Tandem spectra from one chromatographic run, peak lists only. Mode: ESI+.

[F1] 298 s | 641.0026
Major (>15%): 602.0224, 641.0084 | Minor (<15%): 98.9946, 123.9996, 124.0826, 155.0614, 161.0941, 231.0983, 237.0367, 281.0968, 302.9241, 303.0036, 310.9752, 318.9524, 373.9510, 375.8486, 392.8930, 395.0482, 405.2894, 406.9614, 441.5395, 501.9919, 518.0233, 577.1120, 578.0238, 580.9464, 582.0192, 603.0386

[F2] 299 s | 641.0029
Major (>15%): 309.0002, 602.0192, 603.0200 | Minor (<15%): 177.0124, 221.1308, 245.0584, 247.1333, 255.2129, 260.0689, 283.2863, 290.9197, 344.9022, 344.9616, 413.2608, 440.8557, 502.0512, 548.0573, 558.0291, 571.9838, 581.2875, 582.0113

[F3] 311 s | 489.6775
Major (>15%): 328.1016, 333.1117, 342.1172 | Minor (<15%): 268.0968, 314.0865, 319.0960, 334.1119, 343.1198, 489.6777

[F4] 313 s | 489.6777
Major (>15%): 328.1018, 333.1115, 342.1169 | Minor (<15%): 268.0965, 286.1085, 314.0860, 319.0971, 329.1037, 334.1035, 343.1210, 388.1054, 489.6771

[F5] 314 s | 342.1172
Major (>15%): 268.0972, 286.1065, 334.0938 | Minor (<15%): 107.0541, 184.1088, 196.1373, 212.1014, 223.9219, 224.0210, 233.0849, 233.8367, 250.9229, 265.0799, 269.1054, 287.1130, 299.1525, 313.1389, 316.0822, 319.0961, 326.0462, 328.1137, 331.0633, 332.0480, 335.1102

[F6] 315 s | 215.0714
Major (>15%): 135.0116, 162.0934, 184.1123, 187.1258, 190.0641, 199.0872, 212.1086, 213.1202 | Minor (<15%): 98.9790, 113.9661, 144.0705, 146.9373, 149.1202, 152.9892, 153.0911, 162.0101, 169.0936, 172.0457, 173.1548, 181.0881, 183.0847, 190.1205, 195.9759, 197.1093, 200.1102

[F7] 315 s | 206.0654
Major (>15%): 138.9913, 152.0810, 165.1119, 166.0650, 181.0475, 184.1100, 185.0409, 188.9728, 200.0575, 203.1019

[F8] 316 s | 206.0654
Major (>15%): 118.0657, 130.0361, 135.0099, 135.0812, 148.0885, 149.0623, 160.0966, 165.0895, 171.0129, 180.0862, 183.0182, 184.1135, 186.9966, 196.1103, 200.9665, 204.1073

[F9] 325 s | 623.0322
Major (>15%): 393.9699, 413.9759, 455.9882, 475.9945, 477.9897, 540.0063, 558.0173, 623.0330 | Minor (<15%): 125.9942, 269.9386, 287.9489, 289.9432, 290.9279, 291.9407, 329.9572, 331.9537, 333.9497, 351.9611, 353.9566, 373.9632, 391.9734, 395.9684, 415.9732, 457.9839, 478.9897, 541.0096, 559.0193

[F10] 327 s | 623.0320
Major (>15%): 393.9698, 413.9773, 415.9715, 455.9868, 475.9930, 477.9887, 540.0058, 558.0163, 623.0312 | Minor (<15%): 125.9931, 269.9376, 287.9475, 289.9433, 290.9266, 291.9378, 311.9471, 329.9587, 331.9532, 333.9471, 351.9596, 353.9535, 373.9628, 391.9746, 395.9661, 457.9800, 478.9895, 541.0091, 559.0201

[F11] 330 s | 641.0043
Major (>15%): 602.0222, 602.9971, 603.0349, 637.9715 | Minor (<15%): 173.0925, 177.1118, 204.9808, 227.0547, 239.1542, 247.0623, 268.0810, 327.1595, 348.9635, 422.8036, 434.0732, 457.9916, 461.1973, 498.8793, 519.0037, 538.0262, 539.9957, 554.0728, 577.2194, 616.9510, 617.9766

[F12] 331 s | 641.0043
Major (>15%): 602.0248 | Minor (<15%): 227.1038, 293.0560, 318.8785, 334.9038, 344.1351, 375.0932, 416.9532, 422.7213, 444.9678, 455.9790, 475.9683, 495.0121, 518.0039, 543.0125, 570.9309, 582.0287, 603.0237, 622.0338, 624.9988, 631.4957

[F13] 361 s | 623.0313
Major (>15%): 393.9702, 455.9869, 475.9928, 477.9886, 540.0057, 558.0163, 623.0316 | Minor (<15%): 125.9933, 269.9370, 287.9482, 289.9435, 290.9281, 291.9391, 329.9583, 331.9533, 333.9495, 351.9595, 353.9546, 373.9620, 391.9745, 395.9645, 413.9767, 415.9728, 457.9825, 478.9848, 541.0085, 559.0204

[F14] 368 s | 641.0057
Major (>15%): 250.9093, 398.2527, 507.2894, 518.0029, 582.0176, 601.9661, 602.0298, 602.9371, 639.3110

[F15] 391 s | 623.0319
Major (>15%): 393.9706, 455.9870, 475.9940, 477.9890, 540.0062, 558.0170, 623.0327 | Minor (<15%): 125.9938, 269.9370, 287.9457, 289.9439, 290.9286, 291.9375, 329.9584, 331.9534, 333.9513, 351.9597, 353.9558, 373.9644, 391.9754, 395.9660, 413.9770, 415.9720, 457.9823, 476.9973, 478.9831, 541.0071, 559.0211

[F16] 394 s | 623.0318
Major (>15%): 393.9698, 415.9726, 455.9871, 475.9941, 477.9897, 540.0057, 558.0168, 623.0320 | Minor (<15%): 125.9932, 269.9373, 287.9482, 289.9440, 290.9277, 291.9383, 311.9471, 329.9583, 331.9545, 333.9490, 351.9596, 352.9454, 353.9552, 373.9656, 395.9662, 413.9771, 457.9825, 478.9916, 541.0073, 559.0209

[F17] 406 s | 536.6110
Major (>15%): 536.6107 | Minor (<15%): 95.0933, 205.0492, 242.1042, 284.3314, 285.0097, 331.1599, 333.0871

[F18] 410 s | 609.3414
Major (>15%): 609.3358 | Minor (<15%): 125.0044, 216.1114, 240.1358, 525.0385, 606.6450

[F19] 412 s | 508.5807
Major (>15%): 508.5813 | Minor (<15%): 121.1044, 161.1293, 166.1569, 210.0805, 224.9994, 264.9508, 284.3376, 326.2401, 329.1998, 335.0605, 360.8093, 372.2453, 489.2404

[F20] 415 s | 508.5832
Major (>15%): 508.5799 | Minor (<15%): 149.1303, 167.0311, 178.8793, 188.9543, 230.2721, 284.3272, 346.9337, 372.9707, 380.2723, 423.8401

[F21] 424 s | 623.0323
Major (>15%): 393.9709, 413.9767, 415.9719, 455.9861, 475.9937, 477.9903, 540.0067, 558.0180, 623.0330 | Minor (<15%): 125.9930, 245.9391, 287.9500, 289.9441, 290.9265, 291.9386, 309.9504, 311.9473, 329.9594, 331.9543, 333.9501, 351.9599, 353.9554, 373.9627, 391.9742, 457.9833, 478.9892, 541.0112, 559.0222

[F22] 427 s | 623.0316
Major (>15%): 393.9700, 413.9763, 455.9870, 475.9938, 477.9886, 540.0051, 558.0179, 623.0327 | Minor (<15%): 245.9384, 269.9376, 287.9464, 289.9438, 290.9283, 291.9379, 329.9565, 331.9538, 333.9506, 351.9584, 352.9483, 353.9555, 373.9643, 391.9724, 395.9649, 415.9740, 457.9849, 478.9927, 541.0089, 559.0234

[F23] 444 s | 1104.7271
Major (>15%): 682.6392, 683.6404 | Minor (<15%): 282.2758, 300.2864, 316.8866, 424.3700, 439.3073, 485.2858, 664.6140, 683.5809, 684.6353, 921.8309, 966.9315

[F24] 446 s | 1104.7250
Major (>15%): 682.6408, 683.6324, 684.6310 | Minor (<15%): 177.1310, 247.2141, 274.8595, 299.2392, 356.2691, 375.2406, 424.3713, 646.6154, 664.6233, 665.6294, 684.6929, 864.9310

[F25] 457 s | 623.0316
Major (>15%): 393.9706, 415.9731, 455.9884, 475.9937, 477.9902, 540.0065, 558.0161, 623.0326 | Minor (<15%): 204.9749, 269.9365, 287.9480, 289.9433, 290.9291, 291.9387, 311.9477, 329.9587, 331.9541, 333.9472, 349.9633, 351.9592, 352.9457, 353.9560, 373.9619, 395.9659, 413.9774, 457.9812, 478.9879, 541.0087

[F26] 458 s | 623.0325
Major (>15%): 393.9697, 455.9868, 475.9953, 477.9890, 540.0062, 558.0173, 623.0331 | Minor (<15%): 125.9933, 269.9371, 287.9492, 289.9447, 290.9281, 291.9397, 309.9510, 329.9562, 331.9530, 333.9503, 351.9605, 353.9561, 373.9656, 395.9665, 411.9801, 413.9767, 415.9730, 416.9563, 457.9833, 478.9871, 541.0084

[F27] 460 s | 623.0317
Major (>15%): 393.9702, 413.9766, 455.9877, 475.9918, 477.9889, 540.0057, 558.0164, 623.0319 | Minor (<15%): 269.9366, 287.9477, 289.9426, 290.9273, 291.9404, 309.9522, 311.9472, 329.9580, 331.9540, 333.9472, 351.9584, 353.9551, 373.9649, 395.9662, 415.9710, 457.9823, 478.9913, 541.0075, 559.0170

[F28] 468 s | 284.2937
Major (>15%): 282.2776, 284.2932 | Minor (<15%): 100.0659, 102.0915, 115.0996, 116.1062, 123.0737, 133.9764, 134.9933, 137.1376, 146.0327, 158.0703, 177.1631, 177.1898, 186.1759, 200.1933, 211.1146, 227.0631

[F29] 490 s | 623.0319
Major (>15%): 393.9706, 413.9754, 415.9716, 455.9863, 475.9948, 477.9879, 540.0057, 558.0162, 623.0317 | Minor (<15%): 287.9479, 289.9413, 290.9276, 291.9388, 329.9590, 331.9537, 333.9492, 351.9594, 353.9532, 373.9663, 391.9738, 395.9672, 457.9795, 478.9884, 541.0086, 559.0172

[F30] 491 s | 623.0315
Major (>15%): 393.9696, 413.9758, 415.9715, 455.9866, 475.9931, 477.9893, 540.0059, 558.0164, 623.0312 | Minor (<15%): 245.9361, 269.9382, 287.9483, 289.9430, 290.9276, 291.9364, 329.9560, 331.9531, 333.9489, 351.9591, 353.9532, 373.9630, 391.9736, 395.9647, 457.9851, 476.9955, 478.9878, 541.0095, 559.0177

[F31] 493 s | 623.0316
Major (>15%): 393.9702, 413.9749, 415.9697, 455.9864, 475.9927, 477.9883, 540.0049, 558.0153, 623.0312 | Minor (<15%): 125.9943, 204.9749, 269.9382, 274.9309, 287.9482, 289.9424, 290.9281, 291.9406, 329.9583, 331.9534, 351.9593, 353.9525, 373.9617, 395.9623, 416.9612, 457.9837, 478.9880, 541.0060, 559.0165

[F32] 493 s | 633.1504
Major (>15%): 223.0650, 225.0472, 227.0395, 300.0593, 355.0603, 357.0738, 358.0701, 633.1570 | Minor (<15%): 158.9651, 176.0671, 224.0643, 226.0563, 228.0416, 282.0554, 286.0101, 286.9994, 288.0084, 299.0620, 301.0560, 306.0157, 329.2358, 336.1110, 348.1744, 356.0696, 360.0226, 361.0237, 373.1084, 374.0922

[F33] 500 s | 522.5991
Major (>15%): 270.3188, 522.5938 | Minor (<15%): 187.1517, 252.0981, 255.2530, 282.3217, 284.8333, 299.0535, 381.0009, 390.1769, 417.2065, 509.3907, 520.5826

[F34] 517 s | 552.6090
Major (>15%): 296.3318, 297.3366, 550.5867, 550.6325, 552.6055 | Minor (<15%): 137.1283, 146.0230, 173.0238, 191.1552, 192.1491, 203.1400, 225.1133, 244.0720, 267.2665, 268.2900, 281.2948, 282.2856, 283.2765, 295.2806, 296.2653, 298.3501, 300.3336, 301.3315, 352.3864, 367.4068, 509.3396, 534.5872, 535.5830

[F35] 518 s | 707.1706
Major (>15%): 223.0662, 357.0710, 359.0252, 361.0275, 707.1724 | Minor (<15%): 190.9051, 207.0361, 224.0581, 225.0410, 225.0629, 226.0440, 282.0575, 286.0075, 287.0087, 298.0887, 299.0631, 300.0622, 301.0587, 302.0746, 355.0750, 356.0747, 358.0672, 372.0995, 373.0865, 374.0795, 430.0905, 431.0873, 608.3973

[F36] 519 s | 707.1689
Major (>15%): 223.0656, 225.0637, 299.0627, 301.0602, 356.0677, 357.0712, 707.1677 | Minor (<15%): 167.0599, 224.0681, 225.0387, 226.0512, 285.0097, 286.0047, 287.0099, 300.0576, 302.0595, 341.0112, 355.0664, 358.0738, 359.0271, 360.0312, 361.0248, 362.0280, 373.0977, 429.0938, 430.0852, 431.0866, 432.0861

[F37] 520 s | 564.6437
Major (>15%): 564.6438 | Minor (<15%): 139.0445, 139.0847, 165.0773, 179.0855, 215.1285, 236.1429, 256.2585, 275.1884, 281.3021, 282.2797, 283.2514, 283.2845, 284.3265, 291.1493, 299.3019, 302.2255, 309.3242, 310.3109, 311.3126, 312.3332, 312.3597, 327.3349, 340.3831, 353.1002, 476.4030, 532.9130, 562.6221

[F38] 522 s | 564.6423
Major (>15%): 564.6434 | Minor (<15%): 120.0570, 139.1234, 195.1245, 227.0502, 241.1797, 262.0188, 271.1306, 282.2794, 283.2737, 284.3101, 284.3426, 309.3237, 310.3057, 311.3191, 312.3200, 312.3638, 327.3439, 328.3735, 340.3944, 471.0591, 548.5308, 562.6256

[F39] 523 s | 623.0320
Major (>15%): 393.9696, 413.9759, 415.9724, 455.9859, 475.9930, 477.9888, 540.0056, 558.0156, 623.0312 | Minor (<15%): 125.9940, 269.9363, 287.9482, 289.9439, 290.9241, 291.9392, 329.9587, 331.9528, 351.9595, 353.9559, 373.9638, 391.9744, 395.9659, 411.9763, 416.9617, 457.9839, 478.9836, 541.0121, 559.0204

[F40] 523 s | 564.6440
Major (>15%): 564.6437 | Minor (<15%): 162.1139, 175.0990, 184.8916, 188.9120, 205.0967, 210.0759, 256.3040, 263.0437, 281.2916, 282.2776, 283.2842, 284.1501, 284.3388, 299.3090, 300.3013, 310.3078, 311.3110, 312.3581, 327.3393, 328.3367, 340.3948, 399.2008, 550.6093, 562.6273

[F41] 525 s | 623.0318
Major (>15%): 393.9698, 413.9778, 455.9877, 475.9939, 477.9887, 540.0062, 558.0173, 623.0317 | Minor (<15%): 269.9372, 274.9347, 287.9483, 289.9437, 290.9276, 291.9385, 292.9218, 329.9566, 331.9535, 333.9463, 351.9599, 353.9543, 373.9636, 391.9735, 395.9700, 415.9709, 457.9840, 478.9883, 541.0060, 559.0214

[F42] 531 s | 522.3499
Major (>15%): 190.9055, 207.1015, 216.1019, 242.2745, 256.3087, 295.0379, 296.8671, 311.0656, 520.5808

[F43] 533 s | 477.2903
Major (>15%): 253.0437, 309.1084 | Minor (<15%): 140.0624, 147.0814, 151.0285, 155.0240, 175.1134, 177.0141, 236.0895, 251.0301, 254.0452, 256.0154, 285.8176, 310.1011, 365.1526, 366.1475, 474.4791, 475.2344, 475.3152

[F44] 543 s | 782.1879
Major (>15%): 223.0655, 285.0126, 299.0610, 356.0704, 357.0644, 359.0292, 782.1884 | Minor (<15%): 149.0441, 167.0568, 184.0758, 224.0668, 225.0486, 227.0424, 288.0005, 299.0921, 300.0717, 301.0593, 303.0198, 305.0099, 355.0747, 358.0706, 360.0266, 361.0262, 361.0576, 362.0215, 373.1070, 374.0796, 431.0821

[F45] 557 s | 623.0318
Major (>15%): 393.9694, 455.9871, 475.9918, 477.9891, 540.0051, 558.0165, 623.0314 | Minor (<15%): 125.9940, 269.9372, 287.9479, 289.9424, 291.9396, 329.9559, 331.9532, 333.9502, 349.9647, 351.9590, 352.9454, 353.9567, 373.9634, 395.9655, 411.9797, 413.9755, 415.9717, 457.9825, 478.9811, 541.0068, 559.0184

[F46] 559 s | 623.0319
Major (>15%): 393.9700, 413.9760, 455.9868, 475.9922, 477.9892, 540.0056, 558.0156, 623.0310 | Minor (<15%): 245.9371, 269.9355, 289.9427, 291.9380, 309.9517, 311.9465, 329.9570, 331.9545, 333.9465, 351.9583, 353.9542, 371.9709, 373.9623, 395.9646, 415.9717, 457.9815, 478.9852, 541.0062, 559.0225

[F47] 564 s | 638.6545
Major (>15%): 309.3303, 310.3120, 327.3383 | Minor (<15%): 138.1002, 145.0660, 155.0907, 194.1992, 213.0708, 213.1573, 241.1889, 282.2801, 309.2724, 311.3121, 323.3234, 328.3390, 338.3492, 373.3196, 593.5858, 594.5777, 597.5321, 636.6956

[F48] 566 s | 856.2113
Major (>15%): 223.0621, 300.0650, 301.0589, 355.0689, 356.0679, 357.0672, 359.0267, 361.0260, 856.2090 | Minor (<15%): 225.0508, 227.0419, 239.0941, 285.0043, 286.0087, 287.0054, 299.0577, 302.0525, 358.0724, 360.0316, 362.0294, 371.1018, 372.1057, 373.0978, 374.0993, 375.0991, 430.0799, 431.0840, 432.0997

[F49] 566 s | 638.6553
Major (>15%): 309.3250, 310.3098, 311.3135, 327.3368, 328.3322 | Minor (<15%): 97.1062, 184.8871, 282.2714, 312.3127, 471.2232, 563.6250, 593.5905, 594.5921, 635.6776, 636.6910

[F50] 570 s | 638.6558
Major (>15%): 309.3304, 310.3099, 311.3132, 327.3327 | Minor (<15%): 147.1156, 190.9014, 217.1237, 309.2682, 328.3365, 329.3382, 399.2516, 449.2760, 469.3759, 475.2953, 593.5921, 594.5967, 594.8912, 599.4540, 636.6906

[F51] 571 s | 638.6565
Major (>15%): 309.3242, 310.3101, 311.3133, 327.3365 | Minor (<15%): 190.9030, 198.0566, 293.1718, 303.1924, 312.3198, 321.2528, 328.3390, 338.3405, 387.1650, 391.1417, 413.2655, 449.3336, 571.3775, 593.5999, 612.3163, 636.7192

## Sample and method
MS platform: impact
Material: sulfonamide standard mix
Run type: standard
Title: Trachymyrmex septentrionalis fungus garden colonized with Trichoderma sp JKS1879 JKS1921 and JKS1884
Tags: Fungus garden, Trichoderma
